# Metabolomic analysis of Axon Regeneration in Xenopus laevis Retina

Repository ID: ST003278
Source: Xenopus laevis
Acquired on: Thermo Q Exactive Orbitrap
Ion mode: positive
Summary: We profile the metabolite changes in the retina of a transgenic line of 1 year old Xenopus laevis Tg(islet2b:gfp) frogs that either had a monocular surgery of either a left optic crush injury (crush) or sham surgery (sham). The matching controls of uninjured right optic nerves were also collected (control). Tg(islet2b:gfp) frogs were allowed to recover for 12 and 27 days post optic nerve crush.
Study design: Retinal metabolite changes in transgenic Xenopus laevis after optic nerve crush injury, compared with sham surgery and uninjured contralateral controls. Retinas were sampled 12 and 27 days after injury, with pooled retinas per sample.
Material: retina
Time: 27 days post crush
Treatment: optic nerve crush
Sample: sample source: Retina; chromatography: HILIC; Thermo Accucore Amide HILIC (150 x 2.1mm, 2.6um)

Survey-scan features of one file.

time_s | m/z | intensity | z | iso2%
140 | 403.192 | 2.5e5 | - | -
140 | 385.291 | 2.5e5 | - | -
140 | 244.190 | 2.4e5 | - | -
140 | 528.409 | 2.3e5 | - | -
140 | 440.408 | 2.3e5 | - | -
140 | 747.403 | 2.2e5 | - | -
140 | 169.169 | 2.1e5 | - | -
140 | 560.414 | 2.1e5 | - | -
140 | 441.175 | 2.0e5 | - | -
140 | 586.450 | 2.0e5 | - | -
144 | 125.107 | 2.1e6 | 1 | -
144 | 566.344 | 2.0e6 | 1 | 29
144 | 610.370 | 1.8e6 | 1 | 26
144 | 139.123 | 1.7e6 | - | -
144 | 196.205 | 1.6e6 | - | -
144 | 520.331 | 1.6e6 | 1 | -
144 | 654.396 | 1.5e6 | 1 | -
144 | 664.461 | 1.5e6 | 1 | 8
144 | 349.182 | 1.4e6 | 1 | -
144 | 393.208 | 1.3e6 | - | -
144 | 272.257 | 1.3e6 | - | -
144 | 182.190 | 1.2e6 | 1 | -
144 | 564.357 | 1.2e6 | - | -
144 | 277.113 | 1.2e6 | - | -
144 | 102.128 | 1.2e6 | - | -
144 | 708.487 | 1.1e6 | 1 | -
144 | 141.138 | 1.1e6 | - | -
144 | 437.234 | 1.0e6 | - | -
144 | 318.278 | 1.0e6 | - | -
144 | 362.247 | 1.0e6 | - | -
144 | 240.180 | 9.6e5 | - | -
144 | 111.092 | 9.5e5 | - | -
144 | 698.422 | 9.4e5 | 1 | 33
144 | 371.091 | 9.3e5 | - | -
144 | 118.123 | 9.0e5 | - | -
144 | 320.288 | 8.6e5 | - | -
144 | 242.283 | 8.5e5 | - | -
144 | 118.086 | 7.8e5 | - | -
144 | 537.338 | 7.7e5 | - | -
144 | 493.312 | 7.7e5 | - | -
144 | 100.112 | 7.7e5 | - | -
144 | 312.361 | 7.7e5 | - | -
144 | 256.263 | 7.6e5 | - | -
144 | 608.383 | 7.5e5 | - | -
144 | 340.393 | 7.4e5 | - | -
144 | 366.291 | 7.4e5 | - | -
144 | 130.159 | 7.4e5 | - | -
144 | 285.289 | 7.3e5 | - | -
144 | 81.045 | 7.2e5 | - | -
144 | 132.003 | 6.8e5 | - | -
144 | 752.513 | 6.7e5 | 1 | -
144 | 123.079 | 6.7e5 | - | -
144 | 374.340 | 6.7e5 | - | -
144 | 195.122 | 6.3e5 | - | -
144 | 298.346 | 6.1e5 | - | -
144 | 270.315 | 6.0e5 | - | -
144 | 308.242 | 5.9e5 | - | -
144 | 489.360 | 5.8e5 | - | -
144 | 208.117 | 5.7e5 | - | -
144 | 481.260 | 5.7e5 | - | -
144 | 581.364 | 5.6e5 | - | -
144 | 388.392 | 5.5e5 | - | -
144 | 195.149 | 5.5e5 | - | -
144 | 301.204 | 5.3e5 | - | -
144 | 91.054 | 5.3e5 | - | -
144 | 144.982 | 5.2e5 | - | -
144 | 338.260 | 5.2e5 | - | -
144 | 327.381 | 5.1e5 | - | -
144 | 114.128 | 4.9e5 | - | -
144 | 71.082 | 4.8e5 | - | -
144 | 326.216 | 4.6e5 | - | -
144 | 652.409 | 4.6e5 | - | -
144 | 114.111 | 4.6e5 | - | -
144 | 127.123 | 4.5e5 | - | -
144 | 277.104 | 4.5e5 | - | -
144 | 336.236 | 4.5e5 | - | -
144 | 553.312 | 4.3e5 | - | -
144 | 106.086 | 4.1e5 | - | -
144 | 115.123 | 4.0e5 | - | -
144 | 525.287 | 4.0e5 | - | -
144 | 526.429 | 4.0e5 | - | -
144 | 786.473 | 3.9e5 | - | -
144 | 258.278 | 3.8e5 | - | -
144 | 116.107 | 3.7e5 | - | -
144 | 587.273 | 3.7e5 | - | -
144 | 570.455 | 3.7e5 | - | -
144 | 342.263 | 3.7e5 | - | -
144 | 300.289 | 3.6e5 | - | -
144 | 215.125 | 3.4e5 | - | -
144 | 512.414 | 3.4e5 | - | -
144 | 342.335 | 3.2e5 | - | -
144 | 498.398 | 3.2e5 | - | -
144 | 743.451 | 3.1e5 | - | -
144 | 614.482 | 3.1e5 | - | -
144 | 474.290 | 3.0e5 | - | -
144 | 600.466 | 3.0e5 | - | -
144 | 796.539 | 3.0e5 | - | -
144 | 296.242 | 2.9e5 | - | -
144 | 210.133 | 2.9e5 | - | -
144 | 326.253 | 2.8e5 | - | -
144 | 523.321 | 2.8e5 | - | -
144 | 313.197 | 2.7e5 | - | -
144 | 97.040 | 2.6e5 | - | -
144 | 556.440 | 2.6e5 | - | -
144 | 90.092 | 2.5e5 | - | -
144 | 546.398 | 2.5e5 | - | -
144 | 158.154 | 2.5e5 | - | -
144 | 359.221 | 2.5e5 | - | -
144 | 87.701 | 2.5e5 | - | -
144 | 250.200 | 2.3e5 | - | -
144 | 119.085 | 2.2e5 | - | -
144 | 276.268 | 2.2e5 | - | -
144 | 569.313 | 2.2e5 | - | -
144 | 550.626 | 2.1e5 | - | -
152 | 326.377 | 2.2e6 | 1 | -
152 | 337.145 | 2.0e6 | 1 | -
152 | 532.382 | 2.0e6 | 1 | -
152 | 432.279 | 1.8e6 | 1 | -
152 | 576.408 | 1.8e6 | 1 | 7
152 | 620.435 | 1.8e6 | 1 | 10
152 | 228.268 | 1.7e6 | 1 | -
152 | 349.182 | 1.6e6 | 1 | -
152 | 125.107 | 1.5e6 | 1 | -
152 | 476.305 | 1.5e6 | 1 | -
152 | 368.424 | 1.5e6 | 1 | -
152 | 318.278 | 1.5e6 | 1 | -
152 | 566.343 | 1.4e6 | 1 | 21
152 | 273.166 | 1.4e6 | 1 | -
152 | 610.369 | 1.4e6 | 1 | 28
152 | 141.138 | 1.4e6 | - | -
152 | 654.396 | 1.4e6 | 1 | 31
152 | 180.058 | 1.3e6 | - | -
152 | 277.113 | 1.3e6 | 1 | -
152 | 488.356 | 1.2e6 | 1 | -
152 | 139.123 | 1.2e6 | - | -
152 | 69.045 | 1.1e6 | - | -
152 | 597.338 | 1.1e6 | 1 | -
152 | 664.461 | 1.1e6 | 1 | -
152 | 106.046 | 1.1e6 | - | -
152 | 270.278 | 1.0e6 | 1 | -
152 | 331.208 | 1.0e6 | - | -
152 | 133.076 | 1.0e6 | - | -
152 | 121.016 | 9.9e5 | - | -
152 | 118.086 | 9.9e5 | - | -
152 | 365.156 | 9.9e5 | 1 | -
152 | 272.257 | 9.7e5 | - | -
152 | 321.130 | 9.7e5 | 1 | -
152 | 312.288 | 9.7e5 | 1 | -
152 | 277.104 | 9.7e5 | - | -
152 | 409.182 | 9.6e5 | - | -
152 | 296.294 | 9.6e5 | 1 | -
152 | 314.304 | 9.5e5 | 1 | -
152 | 132.102 | 9.4e5 | - | -
152 | 520.331 | 9.4e5 | 1 | -
152 | 698.422 | 9.4e5 | 1 | 18
152 | 493.312 | 9.4e5 | 1 | -
152 | 522.317 | 9.1e5 | 1 | 32
152 | 553.312 | 9.1e5 | 1 | -
152 | 393.208 | 8.9e5 | 1 | -
152 | 348.325 | 8.6e5 | 1 | -
152 | 453.208 | 8.5e5 | - | -
152 | 242.283 | 8.3e5 | 1 | -
152 | 388.392 | 8.3e5 | 1 | -
152 | 444.330 | 8.2e5 | 1 | -
152 | 537.338 | 8.2e5 | 1 | -
152 | 449.286 | 8.2e5 | - | -
152 | 91.054 | 8.1e5 | - | -
152 | 111.092 | 8.1e5 | - | -
152 | 371.091 | 8.0e5 | 1 | -
152 | 312.361 | 8.0e5 | 1 | -
152 | 374.340 | 8.0e5 | 1 | -
152 | 313.320 | 7.9e5 | 1 | -
152 | 81.045 | 7.8e5 | - | -
152 | 631.299 | 7.7e5 | - | -
152 | 328.232 | 7.7e5 | - | -
152 | 641.364 | 7.4e5 | 1 | -
152 | 564.357 | 7.3e5 | 1 | -
152 | 130.159 | 7.3e5 | - | -
152 | 100.112 | 7.2e5 | - | -
152 | 330.314 | 7.1e5 | 1 | -
152 | 366.291 | 7.0e5 | 1 | 39
152 | 359.221 | 7.0e5 | - | -
152 | 285.327 | 6.9e5 | - | -
152 | 153.138 | 6.9e5 | - | -
152 | 708.487 | 6.8e5 | 1 | -
152 | 118.123 | 6.8e5 | - | -
152 | 212.149 | 6.8e5 | - | -
152 | 270.314 | 6.7e5 | - | -
152 | 437.234 | 6.7e5 | 1 | -
152 | 587.273 | 6.6e5 | 1 | 48
152 | 342.335 | 6.4e5 | - | -
152 | 285.289 | 6.3e5 | 1 | -
152 | 685.390 | 6.2e5 | 1 | -
152 | 123.079 | 6.0e5 | - | -
152 | 497.234 | 5.7e5 | - | -
152 | 527.273 | 5.7e5 | 1 | 21
152 | 483.247 | 5.7e5 | - | -
152 | 313.197 | 5.7e5 | - | -
152 | 144.982 | 5.5e5 | - | -
152 | 340.392 | 5.5e5 | - | -
